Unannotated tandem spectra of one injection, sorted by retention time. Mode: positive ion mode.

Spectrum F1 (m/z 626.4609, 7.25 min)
87.038 6
99.076 5
108.082 17
117.088 17
137.103 7
166.125 16
175.129 12
204.155 5
233.172 10
425.308 4
541.008 5
622.024 4
623.030 100
624.032 23

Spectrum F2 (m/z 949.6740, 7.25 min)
101.089 55
117.087 66
157.119 81
186.123 82
244.166 98
273.193 47
302.203 69
447.294 57
563.377 61
621.420 59
737.505 78
945.642 66
946.146 97
946.648 100

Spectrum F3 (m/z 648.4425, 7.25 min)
87.037 10
99.078 8
108.083 18
117.088 16
137.102 12
155.077 9
175.130 19
267.177 6
291.218 8
337.106 100
338.109 23
351.728 7
447.284 7
648.442 71

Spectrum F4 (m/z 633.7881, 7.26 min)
87.039 41
108.081 62
115.070 53
117.087 77
137.101 34
157.111 39
166.124 100
175.127 44
195.145 67
233.172 35
283.265 52
447.289 36
505.340 30
621.423 29

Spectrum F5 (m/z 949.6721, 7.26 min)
99.075 83
117.087 65
157.120 51
175.132 86
233.174 57
244.163 62
447.294 66
505.338 51
621.426 51
679.461 64
795.545 64
945.644 80
946.136 100
946.664 52

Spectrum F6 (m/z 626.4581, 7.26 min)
99.074 10
108.081 26
115.070 11
117.086 27
137.103 9
166.124 8
175.131 21
233.171 8
283.271 7
541.009 6
622.029 7
622.971 7
623.034 100
624.031 21

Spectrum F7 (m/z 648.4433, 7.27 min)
99.076 11
108.081 16
115.070 7
117.084 12
137.105 14
175.134 21
203.092 7
215.148 5
233.169 6
262.194 7
337.103 100
338.102 12
563.404 6
648.440 80

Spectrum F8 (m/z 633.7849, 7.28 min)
99.074 33
108.080 100
115.070 43
117.084 71
137.102 78
175.130 78
185.113 29
186.121 46
195.148 37
215.147 28
224.168 34
233.170 51
244.164 37
283.262 47

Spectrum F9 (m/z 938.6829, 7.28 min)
87.041 24
108.080 34
115.071 24
117.085 89
137.104 25
157.119 34
166.125 44
175.131 66
186.123 24
217.180 25
233.173 100
262.193 27
291.215 55
349.260 29

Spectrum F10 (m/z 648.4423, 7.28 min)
99.076 10
101.093 6
108.082 6
115.069 7
117.085 14
137.102 10
157.122 6
175.130 22
213.782 6
233.176 9
337.104 68
338.110 13
505.329 7
648.442 100

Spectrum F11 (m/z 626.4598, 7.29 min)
87.039 9
99.076 8
108.080 14
115.071 12
117.086 50
137.104 27
157.123 9
166.123 24
175.131 36
204.151 10
233.173 30
291.216 9
623.032 100
624.035 23

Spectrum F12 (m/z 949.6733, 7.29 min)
117.087 100
175.131 78
186.125 46
215.145 49
233.174 61
244.166 61
273.186 70
302.206 52
331.224 64
505.335 46
679.464 43
737.498 60
795.543 47
853.589 47

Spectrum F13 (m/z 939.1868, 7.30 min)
115.070 36
117.087 75
137.101 22
157.120 30
166.127 21
175.130 100
176.134 16
204.151 24
233.175 59
262.196 24
291.216 30
320.241 27
407.303 15
465.343 15

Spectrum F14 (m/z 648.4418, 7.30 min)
87.039 7
108.080 10
115.071 9
117.087 19
137.103 20
157.124 6
175.131 17
186.124 7
195.147 7
204.153 6
233.175 9
337.105 82
438.287 7
648.441 100

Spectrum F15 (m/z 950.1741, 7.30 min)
101.091 46
117.086 49
175.129 55
186.121 49
206.140 39
215.144 60
233.174 36
244.166 36
273.186 100
302.210 78
331.226 44
563.374 47
737.504 36
795.545 39

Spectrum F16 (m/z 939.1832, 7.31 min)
99.077 26
101.091 35
108.080 43
115.070 33
117.087 61
137.104 19
157.118 31
175.129 100
204.150 22
233.174 84
262.193 38
291.218 51
320.233 35
349.260 17

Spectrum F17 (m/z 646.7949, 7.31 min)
117.085 79
137.104 32
175.130 61
176.136 24
186.122 24
193.770 30
194.104 23
233.174 49
247.829 27
291.212 24
337.103 100
438.288 29
438.792 18
505.340 18

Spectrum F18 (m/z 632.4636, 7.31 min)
87.038 35
99.074 31
108.081 43
115.070 33
117.087 100
137.104 70
157.118 34
166.124 58
175.130 66
186.124 44
195.801 29
233.173 48
389.256 31
447.294 55

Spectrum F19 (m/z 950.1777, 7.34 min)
101.091 41
117.087 67
175.129 57
186.122 45
244.165 67
273.184 100
302.206 67
331.229 64
389.264 48
447.299 45
621.419 52
679.465 56
737.500 62
853.583 44

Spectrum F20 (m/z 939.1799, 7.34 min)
87.038 38
99.076 32
101.091 28
108.080 41
115.070 46
117.086 100
157.119 35
175.129 84
204.154 22
233.174 93
262.195 66
291.216 48
320.236 27
349.256 34

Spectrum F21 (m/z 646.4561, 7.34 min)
87.038 51
101.091 41
108.080 87
115.071 52
117.086 100
157.118 37
166.123 47
175.129 88
232.110 43
233.177 66
248.164 34
262.194 33
305.875 34
337.104 84

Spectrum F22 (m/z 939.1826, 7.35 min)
99.074 25
108.080 35
115.070 27
117.086 77
157.118 25
166.125 21
175.131 73
204.151 26
233.173 100
262.196 45
291.214 54
291.714 20
320.236 28
349.259 21

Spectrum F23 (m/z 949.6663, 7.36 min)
117.085 64
175.132 61
244.162 87
273.183 99
302.206 95
331.226 62
360.247 67
389.254 69
505.341 63
563.381 71
621.419 100
679.456 92
737.505 82
795.539 71

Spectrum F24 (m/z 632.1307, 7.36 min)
87.037 41
99.076 32
108.081 89
117.086 100
137.102 45
157.121 30
166.127 41
175.130 71
195.803 48
215.145 39
224.169 28
233.175 65
447.291 43
505.340 31

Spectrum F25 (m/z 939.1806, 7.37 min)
99.075 39
108.080 44
115.070 41
117.086 100
157.120 36
166.125 27
175.131 85
195.149 27
204.151 35
233.173 92
262.194 35
291.216 58
320.237 29
349.258 32

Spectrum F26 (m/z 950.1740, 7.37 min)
117.086 83
157.120 56
175.129 55
273.188 53
302.206 89
331.226 55
389.250 69
447.294 56
505.337 61
563.376 65
621.417 76
679.457 80
737.504 100
795.548 95

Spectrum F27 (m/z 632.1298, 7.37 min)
81.025 25
108.082 100
115.069 29
117.086 63
137.102 37
157.121 21
166.124 36
175.130 36
195.801 27
215.147 28
233.176 33
273.189 25
389.253 21
447.291 27

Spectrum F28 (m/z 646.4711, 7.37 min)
101.090 33
108.082 92
117.085 100
137.103 43
166.126 26
175.131 57
213.784 26
233.175 41
291.216 26
337.106 60
380.245 33
447.292 33
467.308 29
563.379 34

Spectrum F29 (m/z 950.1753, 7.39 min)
117.087 77
175.129 54
186.121 42
273.186 100
302.206 52
389.253 43
447.295 56
505.336 61
563.381 79
621.415 84
679.455 63
737.502 64
795.547 89
853.593 77

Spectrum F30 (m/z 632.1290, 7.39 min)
87.038 50
108.081 100
115.071 39
117.086 96
137.104 89
157.120 44
166.124 65
175.129 63
195.801 47
233.174 59
244.164 35
447.292 60
505.339 41
563.377 46

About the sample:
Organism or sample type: Homo sapiens
Acquired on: maXis
Study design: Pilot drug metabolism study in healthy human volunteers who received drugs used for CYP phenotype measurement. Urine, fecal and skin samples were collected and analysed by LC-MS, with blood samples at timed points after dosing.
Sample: material: skin; clinical group: healthy
Study: DrugMetabolism
Tags: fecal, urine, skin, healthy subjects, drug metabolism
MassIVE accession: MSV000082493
